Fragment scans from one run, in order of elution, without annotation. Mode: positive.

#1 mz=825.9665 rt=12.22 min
"m/z","abundance"
"408.1639","0.04"
"489.2337","0.07"
"513.1707","0.05"
"523.9713","0.05"
"529.8654","0.06"
"602.7386","0.05"
"693.9539","0.05"
"736.3649","0.06"
"822.0163","0.06"
"825.9712","1.00"

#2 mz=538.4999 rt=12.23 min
"m/z","abundance"
"279.9414","0.75"
"282.2760","0.59"
"294.0191","0.64"
"314.9211","0.61"
"319.7971","1.00"
"330.9709","0.80"
"337.9900","0.59"
"372.8217","0.61"
"497.9885","0.85"
"522.7881","0.65"

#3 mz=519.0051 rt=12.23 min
"m/z","abundance"
"196.8540","0.39"
"330.9717","0.32"
"386.4771","1.00"
"395.4843","0.50"
"424.4737","0.81"
"433.9500","0.39"
"442.4781","0.91"
"444.4893","0.35"
"451.4848","0.31"
"454.9198","0.41"

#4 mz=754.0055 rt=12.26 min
"m/z","abundance"
"214.9176","0.05"
"301.9763","0.04"
"475.0400","0.05"
"579.9309","0.11"
"604.8287","0.05"
"624.0413","0.05"
"711.9581","1.00"
"712.9592","0.16"
"713.9557","0.44"
"714.9487","0.04"

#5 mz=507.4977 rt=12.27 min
"m/z","abundance"
"212.9176","0.28"
"309.0055","0.26"
"395.4811","1.00"
"404.4781","0.44"
"424.4781","0.42"
"433.4760","0.29"
"443.0080","0.27"
"455.2935","0.29"
"480.4789","0.43"
"498.4944","0.46"

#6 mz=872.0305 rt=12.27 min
"m/z","abundance"
"224.1359","0.13"
"488.3262","0.18"
"583.9268","0.13"
"597.7145","0.17"
"655.7886","0.13"
"660.5975","0.14"
"694.0093","0.25"
"788.7310","0.13"
"829.9880","1.00"
"830.9723","0.18"

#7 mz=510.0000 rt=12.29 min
"m/z","abundance"
"312.9698","0.35"
"366.7592","0.39"
"378.2455","0.36"
"386.4770","1.00"
"395.4780","0.94"
"395.9879","0.35"
"425.5119","0.31"
"427.4526","0.40"
"442.4805","0.77"
"480.9739","0.39"

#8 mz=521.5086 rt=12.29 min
"m/z","abundance"
"292.9720","0.19"
"339.9873","0.26"
"424.4787","1.00"
"433.4752","0.30"
"434.4757","0.20"
"442.4931","0.48"
"451.4936","0.61"
"453.9437","0.35"
"498.9846","0.23"
"508.9996","0.23"

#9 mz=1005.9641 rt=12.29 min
"m/z","abundance"
"634.3248","0.16"
"774.6926","0.20"
"779.1760","0.15"
"784.1071","0.18"
"807.0323","0.18"
"811.1930","0.17"
"825.9669","0.15"
"855.8206","0.22"
"943.9816","0.65"
"1005.9673","1.00"

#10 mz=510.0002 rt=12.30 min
"m/z","abundance"
"357.9899","0.30"
"380.2568","0.33"
"386.4710","0.44"
"395.4775","1.00"
"404.4956","0.35"
"424.4792","0.94"
"433.9407","0.32"
"442.9814","0.64"
"451.4932","0.43"
"451.5243","0.33"

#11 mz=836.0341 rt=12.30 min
"m/z","abundance"
"471.7606","0.14"
"522.1126","0.14"
"581.7703","0.13"
"607.4321","0.19"
"625.7671","0.17"
"693.4025","0.15"
"721.9536","0.15"
"808.0004","1.00"
"809.0027","0.33"
"836.0275","0.80"

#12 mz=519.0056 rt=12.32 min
"m/z","abundance"
"339.9770","0.20"
"377.9664","0.26"
"386.9788","0.19"
"395.4851","1.00"
"404.4897","0.33"
"424.4704","0.63"
"433.4847","0.44"
"433.9374","0.23"
"442.4824","0.50"
"451.4901","0.50"

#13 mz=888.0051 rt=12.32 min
"m/z","abundance"
"232.9357","0.06"
"349.3830","0.06"
"485.2695","0.08"
"604.6310","0.07"
"660.3110","0.08"
"700.6201","0.08"
"731.5351","0.11"
"733.5566","0.08"
"843.9821","1.00"
"844.9855","0.12"

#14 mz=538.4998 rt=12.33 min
"m/z","abundance"
"225.0472","0.97"
"266.9084","0.73"
"299.0556","1.00"
"424.4736","0.97"
"442.4879","0.71"
"451.4854","0.74"
"472.1857","0.69"
"480.4858","0.67"
"482.4959","0.71"
"494.2745","0.69"

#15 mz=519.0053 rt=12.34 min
"m/z","abundance"
"387.4792","0.31"
"395.4812","0.89"
"424.4775","1.00"
"433.4819","0.30"
"433.9393","0.32"
"433.9774","0.32"
"442.4841","0.45"
"480.4891","0.52"
"498.4941","0.71"
"507.4980","0.30"

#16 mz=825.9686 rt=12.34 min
"m/z","abundance"
"295.9149","0.02"
"584.1851","0.02"
"659.4682","0.02"
"670.5156","0.02"
"677.1125","0.03"
"693.9565","0.03"
"708.7409","0.03"
"715.3383","0.04"
"822.0209","0.10"
"825.9678","1.00"

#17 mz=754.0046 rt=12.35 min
"m/z","abundance"
"558.7228","0.04"
"559.9290","0.04"
"579.9311","0.06"
"579.9596","0.05"
"599.9473","0.05"
"675.9786","0.06"
"711.9567","1.00"
"712.9723","0.16"
"713.9541","0.30"
"714.9611","0.06"

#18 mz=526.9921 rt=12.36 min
"m/z","abundance"
"330.2966","0.84"
"339.9795","0.77"
"357.2145","0.81"
"393.7700","0.90"
"405.2010","0.88"
"409.2655","0.74"
"424.4706","0.85"
"433.4810","1.00"
"446.2101","0.83"
"485.9775","0.75"

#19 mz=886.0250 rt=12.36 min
"m/z","abundance"
"336.8340","0.05"
"674.0312","0.05"
"686.7652","0.05"
"714.4628","0.05"
"744.5599","0.06"
"746.5041","0.05"
"747.4464","0.07"
"843.9821","1.00"
"844.0967","0.05"
"844.9763","0.19"

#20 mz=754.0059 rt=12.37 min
"m/z","abundance"
"537.8628","0.03"
"579.9352","0.08"
"581.9303","0.03"
"599.9418","0.03"
"624.2035","0.02"
"677.9830","0.02"
"711.9604","1.00"
"712.9570","0.15"
"713.9575","0.30"
"714.9562","0.05"

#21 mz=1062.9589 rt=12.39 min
"m/z","abundance"
"739.8207","0.22"
"977.9421","0.23"
"978.9410","0.32"
"995.9417","0.32"
"1005.9534","0.28"
"1021.9392","1.00"
"1022.9350","0.23"
"1023.1373","0.24"
"1023.9551","0.25"
"1039.9431","0.88"

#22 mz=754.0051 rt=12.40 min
"m/z","abundance"
"243.8842","0.03"
"466.2520","0.02"
"554.3557","0.03"
"563.9666","0.03"
"623.3610","0.03"
"637.6542","0.02"
"711.9579","1.00"
"712.9667","0.11"
"713.9566","0.35"
"714.9586","0.06"

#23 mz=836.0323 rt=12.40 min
"m/z","abundance"
"243.1045","0.10"
"273.2260","0.09"
"518.6594","0.09"
"628.0843","0.11"
"656.7928","0.11"
"685.0988","0.12"
"802.2924","0.11"
"808.0000","1.00"
"808.9956","0.18"
"836.0322","0.50"

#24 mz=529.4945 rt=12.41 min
"m/z","abundance"
"320.8256","0.89"
"336.9002","0.65"
"355.7761","0.77"
"368.9756","1.00"
"373.3059","0.71"
"442.4868","0.99"
"442.9971","0.63"
"451.1349","0.73"
"469.6974","0.76"
"507.4846","0.65"

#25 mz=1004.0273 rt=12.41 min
"m/z","abundance"
"382.9791","0.14"
"394.3936","0.18"
"513.3391","0.18"
"601.7481","0.18"
"696.8310","0.20"
"702.1346","0.20"
"837.4833","0.17"
"922.0172","0.26"
"943.9978","1.00"
"944.9777","0.25"

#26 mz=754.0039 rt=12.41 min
"m/z","abundance"
"509.6898","0.02"
"572.1867","0.03"
"579.5716","0.02"
"579.9465","0.04"
"711.9550","1.00"
"712.9700","0.12"
"713.9575","0.35"
"714.9532","0.04"

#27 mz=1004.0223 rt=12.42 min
"m/z","abundance"
"371.2753","0.21"
"613.0250","0.16"
"794.6172","0.17"
"811.5179","0.20"
"846.2552","0.15"
"898.5381","0.15"
"920.2569","0.17"
"922.0150","0.27"
"943.9937","1.00"
"945.0009","0.38"

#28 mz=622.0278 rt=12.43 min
"m/z","abundance"
"245.9305","0.09"
"352.9368","0.08"
"395.9782","0.12"
"413.9628","0.08"
"424.6953","0.09"
"444.7482","0.12"
"464.6674","0.08"
"540.0014","0.19"
"547.1908","0.10"
"622.0327","1.00"

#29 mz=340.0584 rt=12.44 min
"m/z","abundance"
"188.9905","0.09"
"218.9194","0.09"
"219.0791","0.11"
"229.8383","0.09"
"245.8962","0.10"
"271.8571","0.09"
"280.9389","0.10"
"315.0849","0.09"
"319.1946","0.12"
"340.0586","1.00"

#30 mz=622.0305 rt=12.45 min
"m/z","abundance"
"262.9181","0.06"
"353.9455","0.07"
"374.0306","0.06"
"387.8309","0.06"
"411.9203","0.06"
"455.9937","0.09"
"456.8929","0.07"
"464.4659","0.06"
"540.0067","0.17"
"622.0313","1.00"

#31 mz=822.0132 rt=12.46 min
"m/z","abundance"
"266.7700","0.11"
"304.8783","0.09"
"370.8322","0.10"
"467.9356","0.10"
"606.7316","0.09"
"614.3171","0.09"
"693.9509","0.11"
"723.8892","0.09"
"789.8683","0.08"
"822.0219","1.00"

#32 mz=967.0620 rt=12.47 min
"m/z","abundance"
"236.9148","0.13"
"392.7800","0.14"
"453.4678","0.21"
"657.9866","0.14"
"689.3372","0.13"
"764.7293","0.17"
"789.9860","0.26"
"832.6101","0.14"
"922.0015","1.00"
"923.0237","0.32"

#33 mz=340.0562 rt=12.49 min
"m/z","abundance"
"197.0438","0.12"
"231.8071","0.07"
"256.8817","0.07"
"260.9458","0.06"
"284.7822","0.06"
"299.8584","0.06"
"301.0096","0.06"
"302.3625","0.09"
"320.0587","0.08"
"340.0562","1.00"

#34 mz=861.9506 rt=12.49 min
"m/z","abundance"
"309.1553","0.11"
"405.0605","0.18"
"538.3145","0.10"
"563.9582","0.12"
"564.2043","0.11"
"700.9940","0.12"
"730.9716","0.11"
"738.2430","0.10"
"772.7221","0.11"
"861.9504","1.00"

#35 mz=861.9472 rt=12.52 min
"m/z","abundance"
"445.9049","0.09"
"533.6221","0.10"
"543.6511","0.09"
"650.6555","0.10"
"652.0605","0.12"
"659.7601","0.11"
"665.3828","0.09"
"729.3533","0.13"
"731.4623","0.09"
"861.9460","1.00"

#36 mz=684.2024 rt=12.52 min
"m/z","abundance"
"285.0212","0.16"
"326.9908","0.19"
"342.0154","0.21"
"344.8037","0.16"
"355.0681","0.39"
"360.0241","0.18"
"432.9004","0.15"
"597.9431","1.00"
"598.9564","0.33"
"599.9508","0.35"

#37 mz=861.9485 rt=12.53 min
"m/z","abundance"
"317.9233","0.12"
"505.9201","0.12"
"534.8580","0.12"
"570.9331","0.11"
"578.7111","0.10"
"635.6343","0.12"
"688.2759","0.12"
"716.6357","0.10"
"721.6965","0.12"
"861.9437","1.00"

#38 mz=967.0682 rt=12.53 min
"m/z","abundance"
"508.7442","0.08"
"555.8533","0.14"
"867.9442","0.08"
"902.0098","0.12"
"922.0106","1.00"
"922.9824","0.09"
"923.0182","0.11"
"923.6359","0.10"
"949.9773","0.09"
"951.0079","0.10"

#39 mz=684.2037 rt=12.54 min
"m/z","abundance"
"283.1064","0.16"
"341.0172","0.18"
"355.0708","0.23"
"359.0237","0.28"
"418.0167","0.18"
"488.6776","0.18"
"597.9500","1.00"
"598.9512","0.23"
"599.9514","0.48"
"622.0531","0.20"

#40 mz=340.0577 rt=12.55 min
"m/z","abundance"
"186.9005","0.09"
"197.0514","0.15"
"205.9702","0.11"
"208.8475","0.10"
"216.9741","0.10"
"256.2638","0.17"
"278.9726","0.11"
"319.0547","0.15"
"320.0473","0.12"
"340.0557","1.00"

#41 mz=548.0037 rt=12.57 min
"m/z","abundance"
"307.9930","0.63"
"338.9400","0.60"
"355.1852","0.71"
"421.4943","0.92"
"441.4863","0.63"
"442.4848","0.74"
"462.8351","0.60"
"467.8279","0.78"
"479.9618","0.63"
"488.9683","1.00"

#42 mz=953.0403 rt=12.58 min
"m/z","abundance"
"424.4818","0.15"
"451.5028","0.17"
"499.5838","0.18"
"674.6053","0.16"
"720.7314","0.14"
"723.8665","0.17"
"778.2275","0.15"
"922.0190","1.00"
"923.0137","0.43"
"941.3610","0.15"

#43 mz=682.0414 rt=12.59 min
"m/z","abundance"
"359.0241","0.27"
"419.0218","0.13"
"421.8037","0.15"
"429.0759","0.19"
"430.0844","0.14"
"454.2609","0.14"
"535.7215","0.13"
"572.4568","0.20"
"597.9551","1.00"
"599.9471","0.54"

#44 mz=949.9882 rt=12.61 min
"m/z","abundance"
"358.2243","0.14"
"463.8571","0.19"
"480.9788","0.16"
"507.5101","0.15"
"699.3162","0.15"
"807.9875","0.26"
"922.0103","1.00"
"941.9440","0.18"
"943.9652","0.20"
"946.0220","0.30"

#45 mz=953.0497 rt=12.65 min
"m/z","abundance"
"424.4790","0.10"
"424.9835","0.10"
"480.9759","0.11"
"695.7636","0.10"
"734.8278","0.09"
"761.6268","0.13"
"766.8041","0.09"
"902.0115","0.11"
"922.0212","1.00"
"923.0160","0.13"

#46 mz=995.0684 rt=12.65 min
"m/z","abundance"
"487.6700","0.06"
"552.0339","0.06"
"559.7637","0.05"
"679.5357","0.06"
"693.5109","0.08"
"769.6792","0.05"
"826.4675","0.08"
"922.0097","1.00"
"923.0097","0.16"
"924.0569","0.07"

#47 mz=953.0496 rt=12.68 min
"m/z","abundance"
"400.3810","0.13"
"442.9958","0.11"
"450.4470","0.10"
"550.7968","0.11"
"699.7538","0.13"
"791.0018","0.10"
"799.8666","0.11"
"922.0089","1.00"
"923.0069","0.20"
"940.9599","0.11"

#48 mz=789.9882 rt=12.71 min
"m/z","abundance"
"370.9444","0.11"
"491.1149","0.16"
"517.7909","0.10"
"542.8043","0.11"
"601.8423","0.17"
"616.6853","0.15"
"747.6941","0.13"
"747.9372","1.00"
"749.3518","0.11"
"749.9626","0.15"

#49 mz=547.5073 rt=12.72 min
"m/z","abundance"
"247.2400","0.92"
"336.9765","0.62"
"349.9885","0.57"
"373.3748","0.96"
"382.3917","0.88"
"415.4650","1.00"
"441.5010","0.90"
"462.9793","0.82"
"494.9129","0.68"
"507.0934","0.65"

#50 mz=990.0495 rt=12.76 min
"m/z","abundance"
"375.0212","0.16"
"391.8848","0.17"
"424.3874","0.15"
"424.9810","0.16"
"425.3931","0.16"
"638.7817","0.17"
"720.8526","0.17"
"734.6240","0.16"
"748.6423","0.20"
"922.0089","1.00"

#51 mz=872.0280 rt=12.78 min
"m/z","abundance"
"416.9668","0.20"
"466.1214","0.12"
"529.8697","0.12"
"588.6392","0.12"
"601.9388","0.11"
"623.2650","0.13"
"710.8568","0.13"
"715.9883","0.10"
"829.9818","1.00"
"832.0445","0.12"

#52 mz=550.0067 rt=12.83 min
"m/z","abundance"
"303.0201","0.80"
"337.0098","1.00"
"341.4042","0.94"
"381.0072","0.70"
"416.1515","0.74"
"421.4818","0.71"
"424.9753","0.78"
"435.3846","0.82"
"455.1855","0.88"
"535.9888","0.60"

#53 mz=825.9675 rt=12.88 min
"m/z","abundance"
"385.9734","0.02"
"421.0347","0.02"
"581.9221","0.02"
"638.7402","0.02"
"676.2788","0.02"
"693.9512","0.03"
"783.9324","0.03"
"822.0068","0.03"
"823.0231","0.02"
"825.9667","1.00"

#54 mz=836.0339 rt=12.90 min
"m/z","abundance"
"166.0442","0.09"
"245.9421","0.12"
"564.7669","0.09"
"580.8024","0.09"
"675.9834","0.13"
"757.8026","0.12"
"778.8856","0.12"
"808.0052","0.99"
"808.9857","0.10"
"836.0350","1.00"

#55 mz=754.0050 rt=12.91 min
"m/z","abundance"
"356.0779","0.02"
"404.9526","0.02"
"536.5609","0.02"
"559.9319","0.03"
"711.9572","1.00"
"712.9600","0.11"
"713.9587","0.25"
"714.9551","0.05"

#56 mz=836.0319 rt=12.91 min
"m/z","abundance"
"233.1236","0.11"
"240.9661","0.19"
"439.9166","0.12"
"454.9343","0.13"
"564.9689","0.12"
"589.7708","0.11"
"734.2854","0.11"
"808.0034","1.00"
"808.9970","0.21"
"836.0330","0.84"

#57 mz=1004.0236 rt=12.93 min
"m/z","abundance"
"291.0889","0.12"
"452.3174","0.12"
"510.9923","0.14"
"683.2143","0.09"
"766.7714","0.09"
"813.7443","0.09"
"872.0206","0.09"
"873.5826","0.10"
"922.0167","0.35"
"944.0003","1.00"

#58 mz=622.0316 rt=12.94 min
"m/z","abundance"
"227.8029","0.11"
"331.0775","0.10"
"352.9393","0.14"
"413.9312","0.09"
"477.9873","0.17"
"525.7972","0.12"
"531.8233","0.11"
"540.0101","0.24"
"558.0187","0.21"
"622.0290","1.00"

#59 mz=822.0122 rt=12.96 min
"m/z","abundance"
"546.2430","0.06"
"546.9119","0.06"
"559.9969","0.06"
"560.3749","0.14"
"570.9429","0.08"
"624.9981","0.09"
"636.9929","0.08"
"734.9099","0.06"
"750.1102","0.06"
"822.0115","1.00"

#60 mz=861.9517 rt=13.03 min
"m/z","abundance"
"349.9994","0.08"
"539.8581","0.08"
"574.8151","0.08"
"656.7883","0.07"
"729.9315","0.07"
"731.9715","0.08"
"742.4241","0.09"
"751.6028","0.07"
"806.1111","0.07"
"861.9514","1.00"

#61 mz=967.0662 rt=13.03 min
"m/z","abundance"
"321.0279","0.12"
"383.1792","0.13"
"401.4516","0.15"
"429.4939","0.12"
"492.8490","0.13"
"551.9379","0.15"
"907.9359","0.15"
"922.0155","1.00"
"923.0104","0.16"
"923.9982","0.16"

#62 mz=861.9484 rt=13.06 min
"m/z","abundance"
"483.8773","0.07"
"512.7893","0.07"
"629.8845","0.06"
"630.8188","0.06"
"664.4054","0.06"
"666.9395","0.07"
"684.2235","0.11"
"692.8004","0.06"
"858.2180","0.06"
"861.9494","1.00"

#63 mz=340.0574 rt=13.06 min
"m/z","abundance"
"194.1156","0.16"
"197.0515","0.14"
"212.1462","0.11"
"220.0469","0.12"
"225.0395","0.06"
"230.9576","0.11"
"238.0795","0.10"
"281.1144","0.10"
"303.1133","0.11"
"340.0578","1.00"

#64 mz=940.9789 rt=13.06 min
"m/z","abundance"
"379.9762","0.63"
"442.4792","0.39"
"498.4980","1.00"
"514.8995","0.28"
"578.0231","0.29"
"632.8164","0.38"
"678.3552","0.29"
"685.8069","0.29"
"686.5919","0.31"
"825.9786","0.42"

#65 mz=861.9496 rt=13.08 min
"m/z","abundance"
"316.8541","0.08"
"416.7386","0.07"
"546.7095","0.07"
"586.7726","0.08"
"619.9061","0.06"
"621.9171","0.07"
"678.8638","0.07"
"706.7265","0.06"
"857.7633","0.06"
"861.9496","1.00"

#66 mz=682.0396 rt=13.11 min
"m/z","abundance"
"193.0652","0.20"
"248.9480","0.15"
"299.0730","0.28"
"385.0253","0.17"
"418.0015","0.16"
"461.9840","0.15"
"578.0881","0.16"
"597.9473","1.00"
"598.9518","0.25"
"599.9509","0.52"

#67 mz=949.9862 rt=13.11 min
"m/z","abundance"
"263.1590","0.06"
"456.4550","0.06"
"595.7946","0.05"
"777.2174","0.05"
"841.6584","0.06"
"922.0100","1.00"
"923.0027","0.13"
"933.5674","0.06"
"940.9981","0.09"
"945.9949","0.21"

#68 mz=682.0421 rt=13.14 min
"m/z","abundance"
"175.0723","0.10"
"304.0835","0.09"
"320.9096","0.10"
"353.9171","0.11"
"429.0980","0.11"
"438.9917","0.08"
"597.9498","1.00"
"598.9617","0.15"
"599.9449","0.18"
"666.9294","0.07"

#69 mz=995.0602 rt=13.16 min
"m/z","abundance"
"487.3617","0.03"
"488.9039","0.04"
"607.9122","0.03"
"656.6613","0.03"
"660.3185","0.03"
"785.0681","0.05"
"922.0129","1.00"
"923.0107","0.18"
"924.0470","0.03"
"941.9594","0.04"

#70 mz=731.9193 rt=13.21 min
"m/z","abundance"
"353.8376","0.14"
"371.9695","0.14"
"375.8769","0.16"
"395.9108","0.13"
"408.8100","0.13"
"511.0521","0.12"
"562.2386","0.15"
"592.7399","0.12"
"729.9187","1.00"
"731.9264","0.25"

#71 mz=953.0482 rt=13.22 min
"m/z","abundance"
"442.4789","0.10"
"452.0013","0.09"
"480.9819","0.12"
"507.4995","0.19"
"610.5446","0.15"
"901.9793","0.10"
"922.0046","1.00"
"922.0931","0.14"
"923.0162","0.31"
"924.0256","0.11"

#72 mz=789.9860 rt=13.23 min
"m/z","abundance"
"228.9802","0.15"
"461.1124","0.13"
"504.8568","0.19"
"570.9164","0.14"
"633.9297","0.15"
"673.0016","0.15"
"676.9393","0.15"
"747.9451","1.00"
"749.9416","0.27"
"785.9215","0.12"

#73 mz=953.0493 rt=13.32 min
"m/z","abundance"
"424.4895","0.12"
"501.7057","0.15"
"585.1555","0.09"
"619.8715","0.08"
"731.9188","0.10"
"786.6836","0.08"
"902.0300","0.11"
"922.0091","1.00"
"923.0229","0.28"
"949.9941","0.10"

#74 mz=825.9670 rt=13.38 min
"m/z","abundance"
"468.8349","0.01"
"471.6646","0.01"
"633.9028","0.02"
"647.4216","0.02"
"693.1170","0.02"
"693.9520","0.04"
"822.0116","0.04"
"823.0363","0.02"
"824.0232","0.02"
"825.9658","1.00"

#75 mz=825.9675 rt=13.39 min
"m/z","abundance"
"266.1387","0.02"
"373.1747","0.01"
"378.8368","0.01"
"433.9563","0.01"
"501.9448","0.01"
"581.9261","0.03"
"695.9378","0.01"
"711.9794","0.02"
"822.0296","0.04"
"825.9697","1.00"

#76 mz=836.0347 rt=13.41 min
"m/z","abundance"
"262.1462","0.10"
"408.0366","0.11"
"545.3083","0.09"
"597.3735","0.10"
"602.8655","0.12"
"605.7020","0.10"
"625.0786","0.11"
"807.9980","1.00"
"810.0193","0.10"
"836.0314","0.60"

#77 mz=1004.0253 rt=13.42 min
"m/z","abundance"
"402.9444","0.17"
"473.5717","0.28"
"480.9877","0.22"
"503.1668","0.20"
"672.4836","0.18"
"788.8807","0.27"
"830.9891","0.18"
"922.0155","0.35"
"943.9928","1.00"
"945.0053","0.29"

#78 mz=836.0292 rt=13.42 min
"m/z","abundance"
"193.0858","0.23"
"425.9134","0.24"
"581.4800","0.19"
"582.7672","0.17"
"632.8759","0.14"
"672.4555","0.23"
"674.8592","0.18"
"808.0042","1.00"
"809.0255","0.27"
"836.0326","0.82"

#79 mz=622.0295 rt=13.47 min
"m/z","abundance"
"290.9243","0.08"
"329.9756","0.08"
"370.8728","0.09"
"392.7649","0.08"
"477.9857","0.10"
"539.9933","0.11"
"540.0272","0.20"
"558.0335","0.07"
"587.0750","0.12"
"622.0279","1.00"

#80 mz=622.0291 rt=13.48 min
"m/z","abundance"
"250.9418","0.08"
"393.9626","0.06"
"409.9601","0.06"
"428.9626","0.07"
"455.9755","0.06"
"478.0132","0.08"
"491.1718","0.06"
"492.9818","0.05"
"539.9991","0.19"
"622.0289","1.00"

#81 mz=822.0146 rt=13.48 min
"m/z","abundance"
"208.1299","0.08"
"453.9505","0.10"
"460.0630","0.09"
"464.4893","0.07"
"596.0247","0.13"
"599.9938","0.09"
"638.8557","0.07"
"673.7776","0.07"
"693.9406","0.16"
"822.0153","1.00"

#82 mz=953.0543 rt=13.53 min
"m/z","abundance"
"386.9688","0.14"
"610.5600","0.07"
"637.8299","0.06"
"660.1108","0.08"
"769.2983","0.07"
"881.9854","0.07"
"922.0081","1.00"
"923.0054","0.23"
"924.0173","0.12"
"941.5213","0.06"

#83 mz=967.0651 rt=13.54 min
"m/z","abundance"
"413.9458","0.14"
"422.9474","0.21"
"450.4055","0.12"
"614.1188","0.13"
"664.2419","0.13"
"694.8489","0.19"
"703.7172","0.14"
"922.0002","1.00"
"923.0067","0.25"
"924.0222","0.11"

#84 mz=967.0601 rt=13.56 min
"m/z","abundance"
"377.0460","0.15"
"409.9456","0.15"
"516.9613","0.13"
"560.9115","0.14"
"648.9590","0.14"
"653.7628","0.13"
"807.9907","0.12"
"922.0123","1.00"
"922.1118","0.17"
"923.0092","0.44"

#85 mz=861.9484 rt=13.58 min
"m/z","abundance"
"366.0217","0.10"
"442.9375","0.08"
"524.0328","0.07"
"570.8063","0.07"
"685.7504","0.07"
"720.0080","0.07"
"734.0269","0.07"
"735.8215","0.07"
"757.8688","0.09"
"861.9531","1.00"

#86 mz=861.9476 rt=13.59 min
"m/z","abundance"
"282.8752","0.08"
"412.0091","0.08"
"419.9919","0.06"
"450.0429","0.06"
"658.8170","0.07"
"674.2241","0.10"
"685.6287","0.07"
"693.9484","0.06"
"733.9550","0.07"
"861.9543","1.00"

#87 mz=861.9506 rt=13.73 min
"m/z","abundance"
"261.1290","0.07"
"330.9821","0.07"
"367.4413","0.08"
"382.9699","0.05"
"446.8116","0.05"
"588.8163","0.08"
"625.0483","0.10"
"656.9775","0.06"
"857.9909","0.07"
"861.9492","1.00"

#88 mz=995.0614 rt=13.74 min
"m/z","abundance"
"482.9239","0.04"
"549.0175","0.05"
"649.8564","0.04"
"717.9612","0.06"
"791.2034","0.06"
"797.3266","0.06"
"860.0035","0.06"
"922.0076","1.00"
"922.2122","0.05"
"923.0173","0.34"

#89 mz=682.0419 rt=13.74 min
"m/z","abundance"
"310.8615","0.09"
"341.0172","0.10"
"425.9085","0.10"
"444.1082","0.09"
"505.2350","0.11"
"518.1487","0.10"
"597.9529","1.00"
"599.9535","0.48"
"600.9538","0.12"
"622.0287","0.13"

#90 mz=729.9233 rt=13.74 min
"m/z","abundance"
"385.0316","0.07"
"419.9974","0.07"
"453.1082","0.12"
"465.9927","0.06"
"522.8913","0.07"
"595.9486","0.06"
"621.4753","0.07"
"642.1254","0.06"
"727.9771","0.13"
"729.9281","1.00"

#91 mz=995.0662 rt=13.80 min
"m/z","abundance"
"415.0594","0.09"
"457.4809","0.12"
"672.7663","0.09"
"684.7743","0.07"
"700.4599","0.09"
"768.7718","0.07"
"769.8747","0.11"
"922.0049","1.00"
"923.0054","0.44"
"947.5973","0.09"

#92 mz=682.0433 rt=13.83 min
"m/z","abundance"
"239.0869","0.09"
"304.9409","0.09"
"409.2421","0.11"
"465.0529","0.10"
"477.0016","0.09"
"501.8688","0.11"
"597.9510","1.00"
"599.9488","0.14"
"600.9600","0.09"
"669.0037","0.08"

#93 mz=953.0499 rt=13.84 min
"m/z","abundance"
"313.8736","0.16"
"395.4864","0.18"
"480.4798","0.17"
"601.9803","0.20"
"697.9541","0.16"
"748.9243","0.17"
"902.0022","0.28"
"922.0040","1.00"
"923.0108","0.47"
"924.0156","0.15"

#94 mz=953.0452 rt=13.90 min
"m/z","abundance"
"231.1188","0.12"
"423.4229","0.11"
"498.9867","0.10"
"636.0243","0.11"
"680.3721","0.11"
"790.0009","0.23"
"901.9960","0.20"
"921.8542","0.11"
"922.0037","1.00"
"923.0031","0.27"

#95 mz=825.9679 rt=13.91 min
"m/z","abundance"
"470.9308","0.02"
"597.8202","0.02"
"607.8907","0.02"
"636.8843","0.02"
"783.9146","0.02"
"784.9147","0.02"
"822.0162","0.05"
"823.0201","0.03"
"824.0219","0.03"
"825.9670","1.00"

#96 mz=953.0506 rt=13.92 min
"m/z","abundance"
"279.1213","0.18"
"424.4687","0.16"
"430.9214","0.15"
"602.8029","0.13"
"629.1133","0.14"
"731.8314","0.15"
"892.4171","0.14"
"922.0146","1.00"
"922.5471","0.13"
"923.0196","0.38"

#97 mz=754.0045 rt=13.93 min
"m/z","abundance"
"335.9070","0.02"
"579.9335","0.06"
"675.9881","0.03"
"711.9567","1.00"
"712.9636","0.10"
"713.9585","0.26"
"714.9497","0.02"
"714.9810","0.03"

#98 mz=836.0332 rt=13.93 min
"m/z","abundance"
"263.9152","0.10"
"330.8873","0.07"
"438.8928","0.08"
"445.0052","0.07"
"563.9813","0.07"
"642.8835","0.10"
"646.7355","0.07"
"808.0042","1.00"
"809.0165","0.11"
"836.0397","0.59"

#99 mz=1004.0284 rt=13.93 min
"m/z","abundance"
"301.1275","0.08"
"681.5820","0.09"
"684.9763","0.08"
"728.9482","0.12"
"750.7673","0.10"
"863.9215","0.09"
"922.0068","0.15"
"943.9935","1.00"
"944.9806","0.15"
"977.9545","0.10"

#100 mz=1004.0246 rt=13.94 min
"m/z","abundance"
"253.1410","0.10"
"364.9975","0.15"
"475.9365","0.10"
"480.4899","0.15"
"520.0203","0.10"
"545.0137","0.10"
"777.9300","0.10"
"877.6040","0.10"
"943.9868","1.00"
"945.0148","0.11"

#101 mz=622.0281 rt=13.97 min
"m/z","abundance"
"311.9486","0.63"
"313.1145","0.61"
"373.3470","0.72"
"391.9750","0.71"
"424.9859","0.92"
"448.0840","0.60"
"473.8615","0.71"
"529.9393","0.59"
"538.8339","0.60"
"539.9908","1.00"

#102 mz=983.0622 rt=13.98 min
"m/z","abundance"
"227.0618","0.09"
"341.0081","0.09"
"343.9700","0.10"
"433.3929","0.12"
"484.0420","0.10"
"522.0000","0.09"
"922.0080","1.00"
"922.1388","0.10"
"923.0145","0.29"
"943.9779","0.11"

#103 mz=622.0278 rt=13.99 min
"m/z","abundance"
"341.2362","0.09"
"415.9768","0.09"
"475.9976","0.09"
"476.0263","0.10"
"477.9843","0.13"
"480.4760","0.08"
"540.0086","0.18"
"558.0197","0.14"
"615.0952","0.08"
"622.0289","1.00"

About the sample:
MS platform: maXis
Method: C18 reversed phase, ESI, maXis Q-TOF
Run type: blank
Study: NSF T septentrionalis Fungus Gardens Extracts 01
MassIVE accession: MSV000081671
